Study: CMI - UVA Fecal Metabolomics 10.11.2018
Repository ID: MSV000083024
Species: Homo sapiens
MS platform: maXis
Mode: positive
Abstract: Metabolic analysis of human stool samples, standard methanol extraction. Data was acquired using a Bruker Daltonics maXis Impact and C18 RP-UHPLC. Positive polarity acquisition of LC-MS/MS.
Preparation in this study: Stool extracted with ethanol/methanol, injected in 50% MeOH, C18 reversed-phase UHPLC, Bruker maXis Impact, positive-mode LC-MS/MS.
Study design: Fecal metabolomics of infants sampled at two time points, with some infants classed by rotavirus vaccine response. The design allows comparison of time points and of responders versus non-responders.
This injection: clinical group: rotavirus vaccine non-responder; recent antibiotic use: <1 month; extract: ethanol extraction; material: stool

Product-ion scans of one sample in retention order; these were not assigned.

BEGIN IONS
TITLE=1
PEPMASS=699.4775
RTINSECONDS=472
699.477 100
697.412 23
184.075 7
448.288 6
504.330 5
211.065 5
155.038 5
386.797 5
310.050 4
88.046 4
299.135 4
414.740 4
694.662 4
128.995 4
233.007 4
447.289 4
169.123 4
233.184 4
194.020 4
506.342 4
218.153 4
281.106 4
424.416 4
206.146 3
111.081 3
649.457 3
241.143 3
261.136 3
334.733 3
639.615 3
244.152 3
476.193 3
505.330 3
118.967 3
208.108 3
155.005 3
END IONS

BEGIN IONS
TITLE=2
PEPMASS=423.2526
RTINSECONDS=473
377.219 100
395.228 70
359.213 68
397.228 40
341.206 39
126.972 34
191.027 34
174.992 30
396.239 28
189.006 27
140.981 25
116.971 25
181.053 23
116.983 21
158.994 21
148.980 20
243.095 20
267.091 19
152.993 18
155.013 18
156.956 17
145.018 17
170.992 17
199.002 17
201.041 17
200.090 16
211.141 15
343.201 15
377.361 14
184.983 13
187.031 13
251.135 13
114.969 13
162.096 13
182.962 13
217.034 13
END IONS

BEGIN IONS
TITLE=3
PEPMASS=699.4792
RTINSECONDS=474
699.474 100
697.416 41
165.019 6
696.508 5
195.026 5
366.147 5
138.072 4
85.925 4
206.126 4
447.286 4
287.096 4
413.192 4
109.099 4
183.066 4
657.314 4
184.074 4
367.136 4
378.778 4
505.340 4
321.791 3
379.338 3
222.944 3
585.864 3
697.308 3
125.000 3
331.019 3
213.104 3
300.294 3
454.669 3
99.043 3
257.148 3
269.146 3
299.053 3
513.296 3
563.368 3
599.038 3
END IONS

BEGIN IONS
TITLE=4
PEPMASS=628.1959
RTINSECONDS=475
225.045 100
371.102 92
299.060 81
356.068 73
223.069 65
285.012 63
355.078 58
267.000 54
226.045 41
372.109 39
167.059 33
281.053 33
209.013 31
207.037 24
208.981 23
169.056 22
261.127 20
250.965 20
91.061 19
283.025 19
373.090 17
445.119 17
233.882 17
223.042 16
297.039 16
182.095 15
371.059 15
199.054 15
221.091 14
368.701 14
208.035 14
446.116 13
324.980 13
178.965 13
112.027 12
342.992 12
END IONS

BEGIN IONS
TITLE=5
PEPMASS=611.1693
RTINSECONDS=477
355.070 100
299.062 66
285.014 55
609.360 51
356.073 42
223.065 39
225.043 31
371.101 31
286.012 22
208.030 18
281.056 18
429.087 17
209.033 16
361.033 16
207.040 15
359.037 15
357.068 15
251.977 14
358.072 13
287.109 12
265.020 12
267.004 12
608.314 11
594.585 11
226.041 10
212.064 9
268.984 9
176.988 9
125.089 8
312.218 8
351.264 8
373.107 8
149.050 8
343.011 8
441.195 8
111.007 8
END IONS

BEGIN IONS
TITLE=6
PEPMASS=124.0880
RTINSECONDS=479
124.086 100
116.969 12
106.039 8
110.955 7
115.963 7
95.086 6
END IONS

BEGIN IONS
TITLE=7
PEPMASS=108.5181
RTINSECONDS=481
106.017 100
88.007 69
89.004 66
81.069 65
97.010 58
101.009 58
END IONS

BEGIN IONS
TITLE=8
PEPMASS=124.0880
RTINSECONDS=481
124.086 100
116.969 15
115.967 9
83.060 6
104.959 4
END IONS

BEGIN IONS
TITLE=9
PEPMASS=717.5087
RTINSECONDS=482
117.092 100
157.106 81
447.297 76
215.145 66
563.378 61
99.081 56
186.125 51
81.031 34
679.461 28
561.354 25
389.251 23
505.332 22
331.217 21
82.033 19
677.444 18
206.140 18
564.383 18
337.107 17
115.070 16
233.179 15
621.418 15
101.101 14
255.156 14
133.087 14
147.085 13
619.412 12
347.243 12
219.216 11
300.155 11
337.183 11
390.265 11
118.097 11
329.198 11
602.601 11
197.120 11
221.159 11
END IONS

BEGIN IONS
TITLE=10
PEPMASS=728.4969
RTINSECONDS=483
728.499 100
215.149 7
622.422 7
137.106 5
447.295 4
505.322 3
117.089 3
157.105 3
485.259 3
177.119 3
621.415 3
221.085 2
690.009 2
563.383 2
528.416 2
161.095 2
206.098 2
175.140 2
195.147 2
527.770 2
725.473 2
420.252 2
543.363 2
679.601 2
253.194 2
112.991 2
183.094 2
108.086 2
156.100 2
174.990 2
244.171 2
332.197 2
564.386 2
101.098 2
291.216 2
209.146 2
END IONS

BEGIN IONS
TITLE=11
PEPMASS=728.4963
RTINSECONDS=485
728.498 100
331.211 5
215.144 4
186.127 4
233.177 4
390.262 3
621.414 3
505.334 3
118.098 3
117.090 3
725.492 3
389.247 2
142.979 2
81.026 2
111.073 2
365.153 2
368.967 2
371.769 2
447.319 2
464.196 2
649.503 2
101.095 2
201.070 2
209.086 2
347.826 2
137.101 2
709.510 2
97.068 2
115.084 2
398.738 2
561.466 2
156.982 2
280.264 2
337.106 2
575.525 2
701.467 2
END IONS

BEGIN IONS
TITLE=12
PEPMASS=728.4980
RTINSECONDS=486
728.498 100
108.087 7
505.343 5
157.104 4
724.972 4
215.151 4
244.170 4
195.150 4
233.181 3
273.187 3
81.030 3
186.125 3
216.148 3
545.377 3
447.303 3
564.378 3
388.898 2
563.375 2
87.045 2
203.016 2
355.068 2
677.452 2
109.064 2
387.231 2
126.065 2
510.781 2
663.436 2
190.902 2
666.465 2
135.108 2
166.128 2
180.106 2
99.086 2
204.156 2
384.741 2
561.354 2
END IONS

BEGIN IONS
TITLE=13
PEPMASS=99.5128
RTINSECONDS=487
97.010 100
88.005 57
98.008 48
89.002 21
96.004 4
78.999 4
88.051 4
82.030 3
83.997 3
88.110 3
76.932 3
END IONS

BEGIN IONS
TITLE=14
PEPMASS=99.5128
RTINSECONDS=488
97.009 100
88.005 52
98.008 21
89.002 13
83.995 5
79.000 5
97.058 4
76.931 3
92.051 2
END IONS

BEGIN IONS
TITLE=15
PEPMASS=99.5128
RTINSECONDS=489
88.004 100
97.011 50
98.009 25
78.999 13
END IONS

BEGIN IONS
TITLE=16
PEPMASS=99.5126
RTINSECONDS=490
97.011 100
88.004 42
78.999 32
98.007 29
89.002 11
87.983 9
83.992 4
93.000 4
92.947 3
END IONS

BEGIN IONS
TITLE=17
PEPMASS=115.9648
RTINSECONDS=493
115.964 100
92.948 50
97.099 8
76.926 7
86.094 5
END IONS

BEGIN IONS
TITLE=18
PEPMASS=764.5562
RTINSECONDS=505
108.087 100
117.092 80
175.135 54
99.081 26
166.129 25
137.107 24
115.075 21
233.176 16
101.095 15
87.044 10
483.364 9
425.311 8
135.108 7
173.121 7
98.980 6
146.112 6
88.046 5
118.093 5
291.217 5
176.135 5
81.071 5
225.041 5
123.046 5
109.083 4
195.151 4
262.192 4
336.067 4
217.895 4
231.791 4
237.110 4
426.324 4
676.916 4
203.936 4
367.265 4
737.506 4
234.182 4
END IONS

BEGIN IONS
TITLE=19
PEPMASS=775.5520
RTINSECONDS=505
117.091 100
563.381 74
505.327 72
175.134 65
389.252 55
291.213 53
621.413 47
737.509 43
679.482 40
331.214 38
81.032 37
101.096 36
693.995 36
233.178 34
506.341 33
447.286 33
186.122 31
215.152 29
99.078 28
115.076 28
187.130 27
449.965 27
564.389 27
429.286 26
87.045 24
165.089 23
619.397 23
448.300 23
677.461 23
329.194 22
449.299 21
387.330 20
450.871 20
487.330 20
245.174 20
127.112 20
END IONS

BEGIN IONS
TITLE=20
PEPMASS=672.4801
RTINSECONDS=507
117.093 100
108.086 76
99.082 74
87.045 66
447.291 49
115.076 47
81.031 45
195.155 34
175.132 32
431.084 32
273.211 30
291.226 29
176.137 28
389.254 28
563.373 26
233.169 25
137.103 24
505.331 23
118.090 21
371.243 21
227.046 20
166.131 19
211.103 18
235.163 18
117.944 18
157.122 17
240.020 17
331.234 17
101.060 16
176.795 16
299.061 16
362.068 16
129.078 15
360.030 15
101.092 15
162.913 15
END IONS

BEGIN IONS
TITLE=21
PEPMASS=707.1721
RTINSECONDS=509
707.170 100
357.071 17
365.138 16
371.110 11
373.099 9
432.084 7
374.092 7
223.078 6
285.009 6
184.076 6
168.055 6
225.046 6
361.027 6
190.900 5
299.066 5
356.077 5
703.447 5
447.137 5
372.116 5
341.016 5
265.023 5
311.208 5
355.069 5
214.161 5
219.905 4
366.059 4
249.995 4
283.055 4
415.384 4
704.709 4
703.481 4
147.968 4
269.098 4
284.291 4
347.027 4
686.478 4
END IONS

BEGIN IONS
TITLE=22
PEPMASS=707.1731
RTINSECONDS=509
707.172 100
225.043 24
366.137 14
371.100 14
299.067 13
365.135 12
300.063 12
373.098 10
283.022 10
167.053 9
224.067 9
359.053 9
374.085 9
207.034 9
149.133 8
281.044 8
149.048 8
636.593 8
268.980 7
223.088 7
227.037 7
431.102 7
324.987 7
184.082 7
214.990 7
259.002 6
265.020 6
223.054 6
226.043 6
355.084 6
251.193 6
431.781 6
91.058 6
193.996 6
432.024 6
468.819 6
END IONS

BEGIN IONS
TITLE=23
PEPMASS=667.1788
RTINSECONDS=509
108.086 100
117.094 89
355.074 83
175.135 73
360.034 63
225.049 53
115.074 53
430.093 52
137.108 52
359.025 45
233.177 42
87.043 40
355.263 36
429.088 36
299.065 35
266.998 35
157.123 33
343.000 33
79.065 30
285.010 29
341.020 29
99.080 28
221.083 25
147.066 25
239.097 24
563.382 24
149.046 24
357.064 24
384.954 22
207.036 22
291.227 20
224.170 20
250.967 20
137.058 19
310.234 18
400.985 17
END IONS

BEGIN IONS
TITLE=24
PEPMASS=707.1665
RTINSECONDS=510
707.166 100
225.044 21
366.139 20
283.043 20
355.073 20
299.060 18
373.103 16
579.990 15
223.062 13
372.101 11
261.927 10
266.896 10
117.089 10
292.299 10
366.000 9
357.069 9
365.131 9
393.221 9
266.028 9
340.287 9
139.076 8
159.122 8
336.247 8
339.175 8
447.956 8
133.018 8
219.881 8
184.074 8
301.065 8
167.056 8
387.879 8
96.054 7
97.092 7
176.982 7
199.149 7
430.096 7
END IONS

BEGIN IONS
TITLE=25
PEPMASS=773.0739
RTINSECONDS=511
447.292 100
505.339 100
117.092 96
679.466 87
186.125 81
563.377 76
389.253 76
175.135 67
737.503 55
157.104 50
621.418 47
81.031 47
313.198 47
331.214 42
215.149 40
448.298 36
99.081 33
157.122 32
115.075 27
680.468 27
101.097 26
87.045 23
206.141 23
619.418 23
738.508 20
233.175 20
506.338 19
235.161 18
603.408 17
564.377 17
545.369 17
561.365 16
244.165 16
371.243 14
302.204 14
562.377 13
END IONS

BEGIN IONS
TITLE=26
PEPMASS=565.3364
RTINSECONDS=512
565.335 100
310.314 38
309.328 19
281.297 19
299.311 16
327.333 14
121.101 13
282.285 12
123.055 9
315.148 9
109.065 8
300.313 8
562.402 8
272.020 7
173.133 7
134.062 6
522.092 6
311.310 6
299.685 6
425.851 6
495.182 6
118.083 6
122.067 6
535.075 6
404.231 6
207.134 5
266.271 5
457.278 5
181.089 5
281.823 5
283.291 5
214.052 5
165.087 5
311.270 5
362.710 5
190.859 5
END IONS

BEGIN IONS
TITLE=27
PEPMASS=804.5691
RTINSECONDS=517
186.127 100
447.285 93
621.417 77
175.136 76
115.075 72
117.090 72
505.335 70
101.098 68
108.086 63
389.246 63
157.107 60
99.080 58
448.292 52
679.463 52
680.456 49
506.334 47
81.031 45
215.145 45
796.547 44
563.380 40
745.180 38
417.328 37
176.139 35
273.178 35
87.042 34
331.214 29
291.217 29
445.274 27
234.183 26
737.499 26
564.364 25
795.540 24
795.572 22
390.252 21
677.463 21
157.020 20
END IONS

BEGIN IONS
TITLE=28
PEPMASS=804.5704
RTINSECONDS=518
117.091 100
505.333 64
175.137 58
186.126 57
563.377 56
447.297 55
679.458 45
389.255 39
99.080 37
233.177 37
506.336 35
81.031 34
177.121 34
795.544 31
621.413 29
737.499 25
197.116 23
619.410 22
101.095 20
215.144 18
429.290 16
796.558 16
680.471 15
445.266 15
735.482 15
244.167 14
622.403 14
157.126 13
738.511 13
801.267 11
448.294 11
503.319 11
190.904 11
302.208 9
371.235 9
561.361 9
END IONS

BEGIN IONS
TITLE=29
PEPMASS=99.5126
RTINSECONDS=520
97.010 100
88.004 82
79.000 22
98.008 21
84.000 6
83.941 5
89.000 4
92.947 3
END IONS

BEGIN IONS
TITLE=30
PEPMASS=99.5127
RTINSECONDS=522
97.011 100
98.007 41
88.005 19
79.998 11
78.999 10
89.004 7
96.913 3
97.046 3
84.945 3
END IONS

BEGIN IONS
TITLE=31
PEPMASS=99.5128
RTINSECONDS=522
97.010 100
88.002 32
78.999 30
98.007 23
89.002 15
79.999 9
83.085 7
91.990 6
92.947 4
88.070 4
83.936 3
END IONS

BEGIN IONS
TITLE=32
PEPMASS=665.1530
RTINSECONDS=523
117.092 100
108.086 49
175.136 35
115.078 27
99.080 19
137.108 19
87.043 17
369.350 14
101.096 13
190.899 12
233.177 11
81.069 10
355.274 9
612.415 9
157.126 8
167.111 8
405.156 7
220.962 7
413.032 7
325.131 7
338.120 7
380.974 6
403.167 6
523.391 6
273.219 6
335.075 6
663.478 6
159.141 6
296.312 6
630.544 6
133.092 6
370.360 6
574.965 6
149.044 6
210.072 6
282.256 6
END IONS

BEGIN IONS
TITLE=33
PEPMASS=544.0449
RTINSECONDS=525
81.032 100
389.255 49
409.263 43
117.091 39
505.335 32
351.235 30
284.173 27
157.128 25
380.745 24
522.498 22
541.263 22
400.260 21
337.104 20
343.226 19
329.201 18
471.802 18
525.864 18
109.067 18
342.226 17
132.100 17
487.828 17
306.084 16
158.967 16
201.862 16
260.158 16
87.046 15
273.196 15
380.267 15
447.305 15
81.069 15
94.068 15
261.135 15
331.211 15
343.887 14
163.059 14
247.237 14
END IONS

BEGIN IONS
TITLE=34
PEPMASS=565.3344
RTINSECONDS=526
565.340 100
310.311 39
282.278 34
309.158 18
311.314 17
309.327 16
253.110 14
191.005 13
150.106 13
95.047 13
562.273 12
299.313 12
328.287 11
563.316 11
300.308 11
135.082 10
160.088 10
195.101 10
283.286 10
81.067 10
279.225 10
337.087 10
562.535 10
151.115 10
492.812 10
563.373 10
144.071 9
97.065 9
467.198 9
562.455 9
352.187 9
99.120 9
111.110 9
195.142 9
251.126 9
337.124 9
END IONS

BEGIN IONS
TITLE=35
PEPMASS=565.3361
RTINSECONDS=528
565.340 100
310.306 23
281.289 20
282.280 18
563.570 14
327.342 12
130.074 12
487.352 11
309.336 11
338.116 10
438.250 10
94.069 10
243.120 10
524.356 10
333.997 9
256.273 9
259.120 9
337.107 9
520.352 9
447.295 8
310.259 8
307.282 8
458.310 8
531.396 8
331.210 7
95.014 7
299.309 7
249.262 7
325.936 7
271.161 7
205.092 6
208.178 6
216.064 6
302.292 6
359.153 6
519.138 6
END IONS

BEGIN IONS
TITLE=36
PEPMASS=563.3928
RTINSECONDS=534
117.092 100
389.258 75
175.134 60
313.193 41
448.299 39
503.322 38
331.209 36
351.229 34
108.085 34
101.096 31
380.251 31
447.294 29
505.333 29
409.271 28
282.281 27
310.310 27
560.397 26
244.167 26
467.311 24
449.299 23
429.285 21
327.346 19
233.168 18
175.092 18
186.131 18
438.299 17
81.030 17
380.746 17
81.072 16
247.122 15
322.212 15
137.108 15
193.083 15
273.196 15
381.756 15
429.793 15
END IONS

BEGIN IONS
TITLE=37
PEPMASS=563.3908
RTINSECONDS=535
81.032 100
117.090 91
99.080 73
310.310 72
389.252 70
447.294 69
467.314 63
282.291 62
380.247 56
175.132 50
380.751 47
314.204 47
351.224 46
157.123 43
186.131 41
215.144 40
438.792 35
327.336 33
281.297 32
505.334 32
233.192 32
438.296 30
313.214 29
123.081 27
309.332 27
135.913 26
342.732 24
407.205 24
245.071 24
311.308 24
380.850 24
545.876 24
561.412 23
545.359 23
379.233 22
196.972 20
END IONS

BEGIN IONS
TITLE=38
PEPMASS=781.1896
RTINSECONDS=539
693.987 100
781.193 91
117.092 75
175.134 55
225.048 47
115.075 40
301.064 35
233.179 30
355.071 28
300.059 27
299.061 25
373.084 22
357.071 21
165.097 21
356.068 20
226.048 20
736.043 20
371.111 19
446.123 19
157.123 15
449.113 14
91.057 14
381.994 14
268.998 13
431.100 13
223.061 12
289.693 12
331.146 12
447.135 12
642.924 12
155.950 12
231.141 12
430.093 11
432.105 11
165.947 11
216.098 11
END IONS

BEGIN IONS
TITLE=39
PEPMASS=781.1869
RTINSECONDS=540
781.192 100
694.002 64
117.092 56
371.103 26
108.089 25
175.132 23
299.062 23
355.072 22
225.044 21
208.037 20
372.102 19
176.137 18
149.044 17
561.972 16
233.172 16
267.997 15
115.075 15
300.065 15
165.095 14
87.045 14
429.099 14
356.063 14
373.084 14
695.000 14
429.949 13
373.102 13
210.921 13
301.060 13
285.009 13
121.106 12
450.975 12
189.160 12
290.877 12
306.170 12
207.031 11
299.921 11
END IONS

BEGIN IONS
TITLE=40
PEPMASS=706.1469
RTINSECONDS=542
706.144 100
117.089 36
243.097 24
366.137 20
365.138 19
579.990 19
679.457 17
408.732 16
186.126 15
213.055 15
467.301 14
612.933 14
149.099 13
108.081 13
196.971 13
305.157 13
238.123 12
351.741 12
367.173 12
704.599 12
165.050 11
212.072 11
523.376 11
115.077 11
183.075 11
259.243 11
87.045 10
124.087 10
177.088 10
249.059 10
81.070 10
103.034 10
190.135 10
207.020 10
322.716 10
381.170 10
END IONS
